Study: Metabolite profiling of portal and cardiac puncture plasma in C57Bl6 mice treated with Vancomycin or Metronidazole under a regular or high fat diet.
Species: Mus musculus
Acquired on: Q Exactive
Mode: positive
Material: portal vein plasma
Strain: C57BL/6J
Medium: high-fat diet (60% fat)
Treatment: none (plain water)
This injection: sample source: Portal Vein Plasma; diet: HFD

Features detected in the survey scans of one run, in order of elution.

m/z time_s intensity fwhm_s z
227.112 596 3.0e5 5 1
241.153 596 6.4e5 10 1
102.127 598 6.8e5 2 -
171.095 600 4.8e5 10 -
111.039 600 2.6e5 1 -
122.546 600 1.8e5 1 -
527.658 601 3.4e5 11 1
171.148 602 6.3e5 2 -
124.086 602 2.4e5 6 1
192.073 602 2.8e5 7 1
557.008 602 2.5e5 9 -
171.148 603 6.6e5 2 -
557.342 604 2.0e5 9 -
100.075 605 2.0e5 22 -
163.132 606 7.4e5 3 -
161.128 606 3.2e5 5 -
118.086 607 2.5e5 74 -
171.148 610 6.3e5 2 -
240.179 610 2.8e5 453 -
171.148 612 6.7e5 3 -
177.122 615 2.3e5 7 1
171.148 616 6.4e5 3 -
296.043 617 1.9e5 61 -
84.959 619 1.9e5 12 -
188.114 619 2.1e5 4 2
113.107 620 3.6e5 2 -
229.153 621 2.4e6 5 1
113.107 624 1.4e6 5 1
171.148 624 6.8e5 12 -
75.099 624 3.0e5 2 -
198.123 625 2.2e5 4 1
75.099 629 2.3e5 1 -
75.099 630 3.3e5 4 -
81.017 631 2.5e5 18 -
104.106 634 4.1e5 3 -
537.192 636 3.6e5 3 1
100.075 636 2.1e5 26 -
84.959 636 2.0e5 6 -
104.106 637 5.5e5 4 -
296.064 637 4.1e5 3 1
241.128 637 1.4e6 4 1
171.148 638 6.6e5 12 -
84.959 638 1.9e5 11 -
121.068 638 2.5e5 5 -
151.096 639 4.7e5 458 -
102.127 640 6.6e5 10 -
167.012 641 1.1e6 3 -
260.195 641 1.7e5 4 1
167.012 643 1.1e6 1 -
167.012 644 1.0e6 1 -
171.148 644 6.3e5 2 -
167.012 645 1.0e6 5 -
81.017 646 2.4e5 13 -
171.148 646 6.6e5 3 -
102.127 647 6.8e5 3 -
171.148 649 6.1e5 2 -
163.132 649 7.6e5 44 -
171.148 650 6.2e5 1 -
167.012 651 9.9e5 5 -
100.075 652 1.8e5 10 -
171.148 653 6.2e5 4 -
246.179 656 1.6e6 5 1
171.148 656 7.1e5 2 -
123.593 656 3.8e5 4 -
75.099 657 3.0e5 6 -
205.154 659 3.6e5 5 1
100.075 659 1.8e5 2 -
171.148 659 6.5e5 4 -
163.132 660 7.6e5 21 -
118.064 665 2.0e5 34 -
171.148 665 6.3e5 8 -
81.017 665 2.2e5 4 -
484.273 665 1.8e5 6 -
242.640 666 2.2e6 6 2
185.076 666 2.7e5 11 -
100.075 666 2.0e5 12 -
127.122 667 1.7e5 6 1
75.100 668 2.6e5 2 -
171.148 670 6.4e5 3 -
171.148 675 6.1e5 8 -
129.101 676 2.5e6 5 1
75.099 677 2.9e5 6 -
102.127 677 6.3e5 1 -
81.017 677 2.3e5 23 -
130.086 680 3.4e5 6 -
75.099 680 2.9e5 9 -
102.127 680 6.2e5 4 -
214.646 680 4.2e5 6 -
102.127 681 6.5e5 29 -
167.012 682 1.0e6 41 -
171.148 682 6.4e5 13 -
143.153 682 3.6e5 321 -
163.132 683 8.3e5 15 -
135.101 683 3.2e5 222 -
100.075 683 2.0e5 13 1
118.064 684 2.0e5 9 -
84.959 686 1.7e5 298 -
75.099 687 2.8e5 1 -
163.132 689 7.4e5 4 -
81.017 690 2.0e5 1 -
